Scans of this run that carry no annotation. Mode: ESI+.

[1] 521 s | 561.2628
{"moz": [131.0519, 133.8969, 139.0396, 142.8270, 154.0860, 169.0905, 170.0963, 190.0843, 220.1090, 222.1141, 224.1084, 247.1304, 250.0873, 252.1033, 276.1067, 278.1603, 322.1400, 352.1561, 353.1565, 354.1737, 459.1857, 529.2297], "int": [147, 147, 583, 161, 559, 243, 198, 236, 157, 723, 210, 173, 234, 205, 198, 219, 176, 1000, 321, 299, 154, 412]}

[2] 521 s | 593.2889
{"moz": [127.9175, 134.1020, 139.0390, 152.0731, 154.0864, 155.0920, 162.0938, 165.0550, 170.0974, 178.0868, 222.1130, 223.1156, 224.1319, 246.1308, 276.1344, 292.1265, 320.1320, 352.1582, 353.1638, 354.1680, 529.2324, 530.2162], "int": [65, 63, 387, 136, 716, 82, 74, 64, 74, 64, 1000, 297, 63, 94, 64, 74, 84, 172, 140, 105, 290, 151]}

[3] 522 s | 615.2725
{"moz": [152.0707, 154.0860, 158.0989, 222.1125, 223.1164, 230.0784, 244.0928, 245.0999, 331.1425, 352.1546, 401.1829, 402.1851, 403.1623, 417.1803, 418.1821, 481.1732, 482.1794, 513.1970, 514.1978, 583.2410, 584.2433, 615.2662], "int": [47, 230, 67, 668, 50, 53, 193, 100, 55, 69, 205, 94, 53, 594, 156, 126, 50, 157, 54, 153, 58, 1000]}

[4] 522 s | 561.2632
{"moz": [139.0392, 140.0441, 144.0816, 154.0875, 165.0559, 169.0873, 170.0971, 206.0991, 222.1107, 223.1183, 246.1310, 250.0851, 252.0994, 274.1216, 292.1351, 320.1290, 321.1138, 352.1542, 353.1565, 354.1681, 529.2339, 530.2313], "int": [564, 79, 75, 600, 79, 182, 128, 80, 358, 124, 84, 75, 100, 84, 114, 164, 75, 1000, 187, 231, 328, 233]}

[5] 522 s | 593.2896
{"moz": [118.0716, 139.0389, 152.0666, 154.0867, 155.0917, 162.0914, 169.0905, 170.0964, 180.0799, 222.1127, 223.1136, 250.0839, 282.1099, 320.1229, 322.1446, 334.1338, 352.1543, 353.1552, 354.1660, 459.1835, 529.2339, 530.2274], "int": [58, 344, 115, 1000, 107, 54, 57, 71, 56, 878, 107, 69, 55, 86, 58, 83, 265, 135, 147, 102, 216, 85]}

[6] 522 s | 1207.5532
{"moz": [401.1914, 402.1859, 417.1776, 615.2649, 616.2723, 617.2761, 618.2714], "int": [71, 40, 50, 1000, 352, 142, 41]}

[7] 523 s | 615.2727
{"moz": [154.0865, 222.1128, 223.1154, 230.0774, 231.0881, 244.0968, 245.0984, 277.0923, 363.1634, 384.1895, 401.1832, 402.1851, 403.1634, 417.1795, 418.1853, 481.1756, 482.1723, 513.1954, 514.1973, 583.2377, 584.2456, 615.2654], "int": [189, 307, 48, 57, 57, 212, 101, 41, 36, 38, 208, 64, 88, 588, 136, 58, 53, 139, 48, 73, 40, 1000]}

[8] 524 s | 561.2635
{"moz": [111.0441, 139.0384, 152.0711, 154.0871, 155.0893, 156.0817, 158.0954, 168.0823, 169.0901, 178.0866, 222.1104, 223.0907, 223.1209, 250.0871, 264.1376, 322.1462, 352.1558, 353.1602, 354.1707, 355.1826, 529.2312, 530.2462], "int": [159, 732, 128, 823, 199, 154, 165, 131, 237, 165, 539, 139, 157, 194, 151, 234, 1000, 316, 430, 153, 555, 133]}

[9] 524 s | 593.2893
{"moz": [139.0406, 152.0731, 154.0869, 155.0903, 169.0879, 170.0954, 205.0777, 222.1119, 223.1153, 224.1174, 320.1302, 334.1447, 347.1702, 352.1554, 353.1559, 354.1646, 384.1805, 385.1744, 459.1925, 461.1879, 529.2260, 530.2338], "int": [226, 83, 779, 74, 75, 103, 55, 1000, 215, 70, 109, 59, 107, 499, 116, 128, 79, 52, 76, 71, 237, 82]}

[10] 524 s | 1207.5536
{"moz": [415.2058, 417.2320, 418.1960, 440.1081, 449.8777, 507.0568, 513.2016, 514.1916, 537.3058, 542.7460, 543.7248, 558.6582, 602.0225, 615.2686, 615.3558, 616.2696, 616.3564, 617.2803, 632.2744, 688.7731, 695.2075, 811.8445], "int": [49, 61, 56, 51, 49, 53, 55, 51, 54, 59, 51, 60, 47, 1000, 61, 281, 53, 102, 51, 53, 55, 52]}

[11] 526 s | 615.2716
{"moz": [154.0867, 158.0961, 170.0945, 194.0772, 196.0751, 222.1121, 223.1149, 230.0762, 244.0954, 245.1017, 304.0952, 401.1803, 403.1566, 411.1745, 417.1783, 418.1882, 481.1738, 513.2027, 514.2052, 545.2034, 545.2413, 615.2626], "int": [256, 97, 121, 116, 132, 593, 270, 93, 327, 117, 140, 263, 182, 95, 952, 201, 121, 186, 192, 106, 107, 1000]}

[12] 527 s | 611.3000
{"moz": [139.0364, 153.0433, 154.0840, 193.0906, 221.1091, 222.1135, 231.0770, 234.1641, 244.0945, 260.0251, 322.1437, 347.1450, 401.1784, 403.1573, 417.1771, 481.1720, 481.2169, 482.0468, 513.2024, 545.2075, 545.2505, 583.2636], "int": [277, 169, 360, 169, 240, 524, 187, 180, 202, 172, 165, 169, 554, 169, 1000, 303, 232, 180, 330, 183, 236, 195]}

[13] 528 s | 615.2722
{"moz": [154.0866, 158.0921, 217.1261, 222.1128, 223.1097, 230.0769, 244.0928, 245.1010, 331.1483, 334.2039, 346.1261, 401.1840, 402.1908, 403.1658, 417.1794, 418.1868, 481.2083, 513.2059, 514.1910, 514.2049, 583.2405, 615.2639], "int": [211, 84, 68, 356, 79, 148, 259, 70, 91, 68, 68, 431, 131, 120, 1000, 209, 109, 268, 92, 93, 135, 671]}

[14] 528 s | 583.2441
{"moz": [125.9219, 131.0473, 181.0869, 204.0726, 212.8916, 219.0130, 220.9376, 240.1253, 259.0472, 262.1509, 285.1428, 306.0934, 310.0992, 314.0016, 331.1365, 376.7103, 385.7764, 401.1819, 402.1835, 473.1608, 481.2184, 482.1779], "int": [74, 83, 89, 69, 80, 91, 80, 78, 74, 76, 82, 87, 71, 82, 74, 74, 71, 1000, 183, 78, 107, 71]}

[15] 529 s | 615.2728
{"moz": [154.0882, 158.0977, 170.0947, 222.1115, 230.0723, 232.0959, 244.0921, 245.1018, 252.1136, 401.1843, 402.1872, 403.1618, 417.1786, 418.1769, 419.1729, 481.1674, 481.2090, 513.1952, 514.2071, 583.2438, 584.2355, 615.2691], "int": [192, 119, 111, 507, 104, 104, 261, 133, 107, 741, 246, 153, 570, 253, 104, 103, 297, 197, 109, 331, 164, 1000]}

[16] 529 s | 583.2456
{"moz": [127.0839, 139.0374, 170.0946, 182.0956, 229.9321, 231.0773, 232.0647, 237.1525, 245.0979, 246.0617, 309.0945, 386.1718, 386.9387, 401.1813, 402.1846, 403.1820, 453.2062, 482.1741, 482.2047, 513.2121, 551.2184, 583.2383], "int": [63, 63, 106, 68, 56, 61, 57, 56, 97, 73, 57, 66, 56, 1000, 243, 107, 70, 79, 53, 66, 57, 83]}

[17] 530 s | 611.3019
{"moz": [144.0756, 154.0863, 158.1000, 179.0734, 197.0632, 203.0506, 222.1112, 226.1123, 230.0731, 244.0909, 258.0235, 325.1486, 352.1565, 354.3805, 401.1835, 417.1750, 476.1750, 481.2107, 513.1932, 545.2248, 583.2394, 607.7155], "int": [92, 176, 97, 97, 95, 101, 288, 110, 103, 299, 95, 95, 140, 93, 366, 1000, 101, 142, 250, 235, 381, 95]}

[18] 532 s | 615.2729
{"moz": [154.0857, 222.1124, 223.1122, 230.0768, 231.0830, 244.0950, 245.1022, 331.1484, 401.1855, 402.1832, 403.1609, 417.1782, 418.1805, 419.1834, 481.1692, 513.1995, 514.1963, 515.2039, 545.2311, 546.2263, 583.2389, 615.2666], "int": [279, 621, 118, 64, 49, 323, 64, 67, 136, 50, 106, 1000, 377, 73, 98, 275, 72, 67, 51, 50, 89, 907]}

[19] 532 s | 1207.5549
{"moz": [417.1762, 418.1711, 513.1915, 584.2371, 615.2640, 616.2684, 617.2736], "int": [142, 82, 40, 54, 1000, 449, 138]}

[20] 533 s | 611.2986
{"moz": [154.0875, 174.0093, 188.1129, 208.8916, 210.0921, 211.0960, 216.1010, 222.1150, 244.0931, 275.7443, 293.1300, 352.1503, 401.1816, 403.1622, 411.4427, 417.1761, 453.1678, 481.1759, 513.1973, 545.2192, 583.2398, 594.9429], "int": [328, 65, 62, 58, 86, 93, 59, 397, 286, 63, 93, 69, 170, 92, 67, 1000, 60, 123, 158, 106, 182, 66]}

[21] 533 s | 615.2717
{"moz": [152.0684, 154.0860, 158.0984, 180.0807, 222.1121, 223.1148, 230.0790, 231.0817, 244.0955, 363.1640, 401.1848, 403.1624, 417.1768, 418.1815, 419.1805, 481.2190, 513.1950, 514.2003, 545.2339, 583.2377, 584.2372, 615.2675], "int": [111, 316, 141, 76, 668, 164, 76, 84, 353, 89, 274, 113, 1000, 285, 77, 77, 169, 97, 86, 115, 118, 759]}

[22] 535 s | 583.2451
{"moz": [139.0417, 140.0484, 146.0635, 156.9859, 159.0399, 159.0675, 166.0530, 170.1040, 180.9545, 181.0955, 209.1076, 222.1126, 246.1054, 265.9416, 328.1053, 331.1985, 337.1069, 389.2049, 401.1849, 402.1858, 442.7846, 481.2066], "int": [95, 145, 108, 135, 98, 118, 104, 112, 125, 98, 106, 127, 100, 98, 95, 100, 98, 110, 1000, 266, 102, 143]}

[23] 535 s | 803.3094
{"moz": [95.0684, 144.0831, 170.0902, 170.1076, 176.0738, 202.0847, 206.0966, 213.0458, 235.1243, 249.1402, 261.1389, 276.8296, 292.0847, 321.1592, 322.1666, 323.1749, 335.1693, 349.1532, 350.1580, 373.8038, 647.7471, 673.2356], "int": [165, 1000, 180, 177, 171, 165, 171, 190, 161, 478, 250, 155, 168, 168, 187, 250, 184, 620, 924, 168, 168, 279]}

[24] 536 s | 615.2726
{"moz": [154.0864, 158.0961, 222.1128, 223.1145, 230.0780, 244.0958, 245.0990, 403.1628, 417.1784, 418.1801, 419.1806, 481.1721, 513.1970, 514.1966, 545.2249, 583.2404, 584.2473, 615.2661], "int": [200, 83, 625, 61, 41, 300, 71, 82, 1000, 278, 57, 77, 88, 62, 58, 73, 48, 345]}

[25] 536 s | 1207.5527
{"moz": [244.0925, 417.1792, 417.2237, 418.1755, 545.2224, 583.2329, 615.2663, 616.2677, 617.2819], "int": [43, 265, 44, 167, 86, 79, 1000, 230, 44]}

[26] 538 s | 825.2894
{"moz": [105.8750, 144.0833, 160.9733, 248.1327, 282.1197, 349.1494, 363.9684, 371.1245, 373.1525, 394.9980, 447.1245, 448.1344, 474.4349, 475.0377, 475.1198, 476.1212, 477.1220, 478.1294, 533.1354, 615.2649, 645.6768, 825.2976], "int": [94, 76, 85, 94, 102, 85, 76, 123, 94, 78, 419, 129, 82, 76, 1000, 319, 182, 185, 80, 83, 82, 178]}

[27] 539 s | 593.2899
{"moz": [139.0387, 152.0707, 154.0866, 165.0543, 169.0887, 177.0521, 192.0975, 217.0863, 222.1137, 223.1151, 250.0838, 259.1037, 275.1276, 292.1294, 334.1441, 352.1533, 353.1612, 354.1646, 366.1628, 529.2263, 530.2328, 543.2294], "int": [364, 136, 698, 115, 168, 141, 105, 140, 1000, 211, 106, 156, 108, 145, 125, 532, 189, 211, 171, 178, 171, 209]}

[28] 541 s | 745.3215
{"moz": [144.0880, 168.0813, 168.1238, 169.0878, 214.0857, 222.0602, 227.9954, 236.0677, 240.0975, 241.0969, 250.0818, 251.0820, 261.1176, 274.0876, 281.1159, 318.1274, 320.1387, 323.1452, 351.1719, 395.1588, 396.1646, 397.1696], "int": [73, 111, 76, 79, 187, 86, 94, 92, 77, 103, 83, 79, 92, 85, 88, 85, 91, 97, 174, 1000, 443, 80]}

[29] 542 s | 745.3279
{"moz": [109.9561, 111.0650, 168.0770, 188.0753, 208.0755, 213.0980, 214.0857, 215.0856, 223.1174, 236.0712, 241.0985, 263.0477, 293.1235, 308.1234, 319.1530, 320.1506, 323.9831, 351.1735, 394.1282, 395.1599, 396.1618, 397.1794], "int": [66, 73, 119, 115, 62, 67, 293, 62, 104, 95, 317, 65, 62, 82, 62, 93, 65, 172, 62, 1000, 314, 76]}

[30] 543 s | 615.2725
{"moz": [154.0860, 222.1116, 230.0784, 232.0923, 244.0950, 352.1540, 384.1787, 392.1440, 401.1805, 403.1621, 417.1768, 418.1812, 481.1728, 482.1747, 483.1900, 513.1982, 514.2021, 515.2115, 545.2222, 583.2417, 584.2470, 615.2674], "int": [52, 41, 29, 25, 26, 34, 46, 26, 67, 135, 79, 28, 117, 48, 38, 193, 71, 24, 30, 116, 26, 1000]}

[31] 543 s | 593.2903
{"moz": [139.0396, 152.0695, 154.0868, 155.0892, 169.0890, 170.0969, 182.0971, 190.0883, 208.0970, 222.1133, 223.1172, 224.1185, 250.0844, 282.1110, 320.1277, 334.1388, 352.1534, 353.1570, 354.1696, 384.1786, 529.2311, 530.2372], "int": [139, 106, 756, 86, 73, 186, 47, 63, 69, 1000, 116, 46, 60, 62, 55, 50, 453, 76, 114, 59, 288, 119]}

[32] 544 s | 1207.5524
{"moz": [615.2673, 616.2707, 617.2733], "int": [1000, 383, 112]}

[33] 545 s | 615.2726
{"moz": [154.0875, 170.0968, 222.1124, 230.0752, 244.0928, 245.1005, 384.1819, 392.1492, 401.1841, 402.1836, 403.1599, 417.1743, 481.1710, 482.1779, 483.1909, 513.1982, 514.2019, 515.2047, 545.2196, 583.2398, 584.2454, 615.2681], "int": [37, 26, 41, 28, 53, 37, 28, 38, 187, 38, 146, 66, 139, 45, 41, 161, 75, 35, 36, 73, 27, 1000]}

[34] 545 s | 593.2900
{"moz": [139.0405, 152.0711, 154.0871, 155.0918, 169.0886, 170.0981, 190.0866, 208.0943, 212.1039, 222.1129, 223.1158, 292.1326, 320.1237, 322.1513, 334.1455, 352.1525, 353.1560, 354.1682, 384.1799, 459.1924, 529.2314, 530.2324], "int": [285, 81, 910, 95, 80, 149, 121, 83, 72, 1000, 212, 68, 99, 70, 68, 570, 75, 130, 147, 68, 256, 91]}

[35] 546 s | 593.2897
{"moz": [95.0491, 138.0526, 139.0403, 144.0825, 154.0871, 155.0899, 165.0499, 170.0984, 190.0880, 212.1056, 222.1124, 223.1178, 248.1012, 250.0883, 320.1327, 334.1464, 352.1558, 353.1571, 354.1679, 384.1805, 529.2339, 530.2372], "int": [120, 117, 224, 110, 1000, 274, 118, 158, 210, 106, 685, 179, 104, 119, 172, 209, 397, 311, 187, 101, 125, 147]}

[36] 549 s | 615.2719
{"moz": [123.0508, 128.9529, 210.0894, 222.1096, 230.0861, 244.9047, 322.3695, 354.1705, 401.1842, 403.1653, 404.1633, 417.1729, 448.6501, 481.1798, 513.2046, 514.1945, 515.2037, 545.2256, 546.2360, 583.2379, 585.2350, 615.2686], "int": [75, 79, 68, 82, 102, 80, 71, 115, 148, 357, 94, 86, 71, 69, 236, 113, 68, 92, 68, 164, 132, 1000]}

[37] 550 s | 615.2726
{"moz": [222.1146, 230.0823, 232.0967, 331.1397, 384.1840, 392.1415, 401.1850, 402.1891, 403.1638, 404.1658, 417.1791, 481.1673, 482.1716, 483.1894, 484.2014, 513.2003, 514.1978, 515.2048, 545.2193, 583.2440, 584.2405, 615.2665], "int": [59, 33, 31, 30, 48, 26, 74, 26, 215, 58, 62, 70, 38, 72, 30, 73, 36, 28, 48, 71, 40, 1000]}

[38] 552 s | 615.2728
{"moz": [154.0872, 165.0565, 197.0836, 222.1106, 230.0797, 244.0926, 334.1394, 352.1548, 401.1824, 403.1623, 404.1635, 417.1790, 481.1735, 482.1771, 483.1864, 513.2012, 514.2009, 515.2164, 545.2273, 583.2408, 584.2446, 615.2687], "int": [26, 28, 27, 46, 40, 49, 22, 31, 60, 249, 45, 36, 100, 45, 61, 114, 72, 42, 28, 54, 25, 1000]}

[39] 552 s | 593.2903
{"moz": [139.0392, 152.0718, 154.0866, 155.0874, 165.0552, 170.0969, 190.0869, 197.0819, 222.1128, 223.1153, 274.1209, 302.1154, 320.1290, 334.1440, 335.1435, 347.1738, 352.1553, 353.1557, 384.1801, 459.1913, 529.2298, 543.2414], "int": [231, 85, 822, 143, 298, 207, 81, 130, 1000, 123, 79, 82, 101, 209, 90, 81, 567, 114, 245, 178, 242, 75]}

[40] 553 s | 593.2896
{"moz": [95.0497, 123.0439, 139.0393, 154.0872, 155.0879, 156.0827, 165.0535, 169.0887, 170.0966, 197.0781, 208.0973, 222.1122, 223.1154, 250.0869, 274.1243, 282.1135, 320.1282, 334.1431, 352.1558, 353.1588, 384.1782, 529.2357], "int": [79, 64, 372, 1000, 97, 76, 168, 84, 241, 66, 92, 749, 117, 94, 67, 77, 106, 81, 377, 92, 192, 92]}

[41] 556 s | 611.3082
{"moz": [127.0885, 151.0778, 171.0997, 180.0764, 200.9519, 217.1588, 222.1127, 254.1401, 284.1327, 294.1259, 373.1651, 384.1855, 392.1478, 399.2463, 401.1848, 402.1985, 403.1541, 417.1834, 483.1995, 513.1818, 513.2158, 554.0911], "int": [436, 500, 446, 518, 482, 436, 691, 418, 664, 436, 491, 418, 545, 418, 1000, 563, 591, 600, 436, 436, 555, 436]}

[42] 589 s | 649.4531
{"moz": [112.0742, 149.1537, 158.9621, 193.0771, 231.9465, 265.9124, 298.2497, 337.0923, 337.2019, 353.2200, 365.1390, 379.7299, 380.8127, 385.1243, 407.8338, 435.2368, 492.7818, 514.2215, 600.3002, 607.3770, 635.4616, 649.4490], "int": [59, 87, 99, 61, 67, 68, 84, 87, 65, 65, 72, 106, 61, 82, 65, 89, 70, 68, 76, 65, 61, 1000]}

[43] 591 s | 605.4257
{"moz": [158.9620, 216.0717, 221.1125, 226.9569, 281.1209, 301.2058, 311.2499, 336.0149, 337.2235, 347.1527, 375.1438, 384.9053, 392.8372, 394.8515, 396.1736, 400.9296, 401.8188, 418.3017, 459.2766, 493.2498, 583.2385, 605.4254], "int": [113, 79, 100, 92, 98, 70, 70, 77, 100, 83, 90, 85, 73, 70, 81, 70, 98, 79, 83, 81, 77, 1000]}

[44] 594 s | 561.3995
{"moz": [184.8916, 215.0844, 217.0739, 232.8965, 279.1029, 281.1248, 288.9234, 324.8763, 324.9803, 347.1534, 371.1500, 391.7933, 402.4262, 412.6798, 412.7081, 420.2220, 436.9767, 452.2752, 461.2038, 512.7654, 559.5392, 561.3964], "int": [96, 70, 80, 70, 78, 70, 80, 64, 74, 68, 74, 82, 92, 78, 104, 98, 70, 66, 70, 70, 90, 1000]}

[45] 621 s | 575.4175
{"moz": [169.0596, 211.1099, 240.1320, 284.8377, 309.1263, 311.0855, 327.9362, 328.1597, 352.9324, 365.1287, 372.3280, 402.8374, 459.3243, 467.8049, 489.1309, 541.3845, 542.4362, 570.5004, 573.7137, 575.4108], "int": [63, 106, 46, 72, 55, 43, 61, 56, 49, 39, 58, 61, 80, 78, 55, 75, 41, 63, 44, 1000]}

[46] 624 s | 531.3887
{"moz": [102.0903, 107.9661, 148.9328, 163.1169, 184.8862, 196.9741, 201.0085, 256.1188, 260.9285, 270.9244, 272.2133, 301.1374, 329.1232, 334.9293, 355.0797, 366.0223, 383.8838, 388.3813, 455.2217, 507.1025, 515.2155, 531.3844], "int": [67, 54, 69, 49, 82, 44, 80, 62, 64, 60, 85, 82, 58, 73, 91, 60, 53, 78, 47, 69, 51, 1000]}

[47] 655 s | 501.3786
{"moz": [146.0633, 158.9721, 184.8965, 201.1689, 226.0313, 289.1393, 340.8514, 347.1489, 366.9091, 373.7649, 385.1473, 413.2774, 470.2000, 501.3760], "int": [65, 76, 97, 80, 86, 86, 91, 54, 47, 50, 71, 84, 103, 1000]}

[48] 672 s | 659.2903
{"moz": [159.9724, 170.9486, 174.1066, 225.1168, 226.9440, 252.8831, 252.9654, 277.1674, 314.8490, 337.8454, 355.8620, 394.8874, 397.8315, 407.0544, 425.2711, 493.1442, 536.8183, 556.8018, 628.3867, 628.4172, 657.4224, 659.2853], "int": [86, 85, 66, 113, 102, 73, 75, 100, 71, 70, 90, 115, 71, 81, 75, 68, 68, 73, 70, 130, 86, 1000]}

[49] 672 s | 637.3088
{"moz": [151.0190, 158.9771, 163.0163, 197.9807, 217.1674, 226.9458, 239.0440, 283.1068, 313.0259, 337.0221, 393.0824, 469.1217, 525.1815, 526.1816, 527.1758, 578.9354, 580.9916, 581.2410, 582.2491, 583.2560, 633.8370, 637.3091], "int": [161, 187, 249, 140, 155, 298, 386, 170, 140, 854, 667, 512, 810, 172, 170, 167, 155, 1000, 462, 167, 187, 143]}

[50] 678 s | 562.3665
{"moz": [158.9668, 166.0835, 220.9227, 226.9468, 243.0640, 282.2698, 285.9566, 335.1869, 397.8268, 521.9672, 559.3726, 559.4186, 560.3618, 560.4230, 562.3694], "int": [312, 312, 358, 422, 312, 284, 339, 624, 293, 239, 202, 431, 293, 248, 1000]}

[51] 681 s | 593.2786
{"moz": [200.0246, 216.9270, 252.8799, 304.0139, 343.1522, 389.2010, 441.9683, 445.2086, 445.8765, 447.2233, 460.2221, 461.2304, 462.2307, 473.2367, 477.2180, 493.2517, 505.2197, 506.2325, 519.2433, 533.2443, 534.2529, 593.2787], "int": [136, 164, 136, 133, 145, 157, 179, 142, 136, 231, 410, 201, 222, 176, 253, 164, 198, 231, 136, 472, 179, 1000]}

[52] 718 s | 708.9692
{"moz": [147.0127, 158.9671, 226.9570, 227.9566, 247.9635, 265.9578, 279.1458, 286.0076, 301.9353, 307.1416, 310.3029, 350.2637, 381.2867, 409.7612, 447.8960, 472.8194, 524.8275, 553.5286, 672.9343, 673.4352, 706.5083, 708.9643], "int": [164, 205, 174, 169, 231, 185, 221, 200, 144, 195, 144, 282, 164, 159, 221, 154, 154, 277, 313, 185, 277, 1000]}

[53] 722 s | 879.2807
{"moz": [115.9739, 116.0529, 128.1406, 169.0440, 172.1144, 173.1192, 175.1271, 197.9892, 242.9280, 252.0578, 265.9514, 296.0337, 336.1101, 362.9234, 397.1769, 397.4665, 471.1049, 472.1068, 473.1002, 474.1090, 475.0921, 537.9258], "int": [61, 51, 64, 57, 442, 51, 56, 68, 53, 52, 82, 105, 67, 51, 70, 56, 1000, 265, 647, 134, 153, 52]}

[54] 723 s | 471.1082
{"moz": [116.0538, 118.0429, 127.1065, 128.1447, 129.9903, 132.9830, 152.8222, 155.0198, 156.0772, 158.9648, 163.0458, 171.1415, 172.1155, 173.1211, 174.1120, 204.0845, 205.9768, 254.0636, 275.1239, 284.0188, 288.0327, 289.0385], "int": [516, 59, 75, 155, 94, 71, 90, 76, 62, 80, 57, 64, 1000, 109, 59, 149, 61, 68, 73, 71, 59, 64]}

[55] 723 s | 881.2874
{"moz": [116.0512, 118.0450, 158.9623, 172.1146, 173.1293, 226.9491, 264.9366, 265.0306, 265.9679, 282.9465, 286.0410, 362.9308, 404.9294, 430.9174, 471.1017, 471.2202, 472.1114, 473.1009, 474.0994, 475.0948, 595.6142, 877.1437], "int": [231, 136, 131, 217, 125, 161, 153, 117, 187, 117, 265, 123, 148, 128, 1000, 139, 404, 613, 265, 176, 128, 125]}

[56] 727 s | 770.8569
{"moz": [158.9636, 183.8967, 208.1416, 216.0045, 216.9122, 226.9493, 265.9664, 286.0108, 314.8665, 324.8435, 336.9246, 360.8690, 362.9265, 362.9818, 372.8999, 458.2877, 499.8982, 500.9132, 550.0967, 566.8592, 621.3768, 689.7189], "int": [415, 89, 95, 95, 87, 1000, 196, 87, 87, 89, 99, 87, 238, 109, 95, 89, 89, 103, 99, 97, 95, 99]}

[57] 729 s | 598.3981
{"moz": [109.0668, 133.0875, 158.9595, 172.9267, 177.1687, 178.9945, 208.0956, 226.9519, 229.0003, 262.8959, 294.8597, 298.9200, 362.9172, 365.3109, 394.3139, 464.1690, 503.8082, 529.3323, 566.2053, 589.2670, 596.6237, 598.3973], "int": [59, 71, 105, 71, 85, 128, 79, 89, 75, 61, 53, 55, 99, 36, 59, 85, 101, 89, 49, 81, 59, 1000]}

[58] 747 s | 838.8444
{"moz": [112.1457, 128.9483, 145.9167, 158.9629, 177.0257, 216.9063, 226.8070, 226.9520, 227.9564, 294.9371, 299.9394, 344.0152, 362.9253, 385.9603, 414.2653, 430.8944, 437.1942, 479.1063, 495.8568, 503.2276, 683.7780, 814.0005], "int": [150, 96, 145, 306, 103, 89, 93, 1000, 86, 98, 91, 110, 280, 105, 89, 124, 98, 86, 100, 89, 93, 86]}

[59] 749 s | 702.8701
{"moz": [157.0384, 158.8268, 158.9622, 159.9499, 170.9644, 197.9668, 223.8140, 226.9514, 227.9559, 228.9506, 231.0685, 294.9404, 303.1229, 304.1183, 309.3467, 312.8114, 320.8673, 362.9315, 365.9193, 393.3021, 487.5739, 531.0977], "int": [114, 138, 386, 95, 116, 106, 130, 1000, 339, 140, 108, 217, 108, 111, 138, 161, 119, 95, 146, 148, 108, 127]}

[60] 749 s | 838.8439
{"moz": [129.9878, 158.9604, 193.0828, 200.9506, 224.9230, 226.9502, 228.9465, 265.9645, 294.9337, 359.8343, 359.8721, 362.9253, 378.8969, 389.8416, 397.2564, 430.9120, 431.9218, 435.1001, 499.3606, 501.2080, 563.3447, 836.6063], "int": [70, 95, 70, 85, 93, 1000, 72, 68, 120, 81, 68, 367, 70, 81, 72, 244, 162, 75, 72, 75, 73, 81]}

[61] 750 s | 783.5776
{"moz": [113.0182, 156.9314, 158.9685, 172.0176, 172.1220, 218.9165, 226.9532, 253.1432, 281.1685, 301.1470, 302.1366, 303.1441, 317.2203, 393.2985, 394.2986, 395.3129, 413.2650, 414.2710, 415.2846, 647.5814, 780.0504, 780.4951], "int": [101, 101, 185, 101, 88, 92, 233, 138, 180, 108, 97, 90, 125, 1000, 314, 167, 385, 297, 103, 92, 90, 97]}

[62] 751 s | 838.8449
{"moz": [140.9451, 158.9618, 159.9753, 196.8514, 226.9538, 227.9517, 229.0462, 259.8207, 293.1816, 294.9358, 299.0689, 329.0007, 354.9098, 362.9236, 393.3079, 399.0441, 430.9081, 447.3496, 452.8473, 456.8372, 571.8758, 767.9795], "int": [91, 265, 61, 68, 1000, 81, 109, 72, 61, 106, 77, 65, 86, 468, 93, 61, 328, 61, 72, 66, 97, 61]}

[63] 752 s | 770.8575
{"moz": [97.0523, 121.1027, 158.9639, 174.8350, 189.1402, 226.8944, 226.9521, 228.9466, 281.1082, 294.9340, 323.3785, 362.9230, 363.9234, 399.2106, 430.9161, 469.9335, 491.2461, 492.2612, 495.8312, 498.8885, 643.4999, 660.3608], "int": [107, 87, 468, 77, 101, 93, 1000, 81, 77, 79, 83, 226, 95, 79, 151, 93, 129, 97, 79, 81, 77, 83]}

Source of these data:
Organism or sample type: Psychotria acuminata
Mass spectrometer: impact
Preparation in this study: Plant extracts analysed at 10x, 20x or 100x dilution by LC-MS/MS on a Bruker impact QTOF.
Dose: 10x dilution
Material: plant extract
Data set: Psychotria Plant Extracts
MassIVE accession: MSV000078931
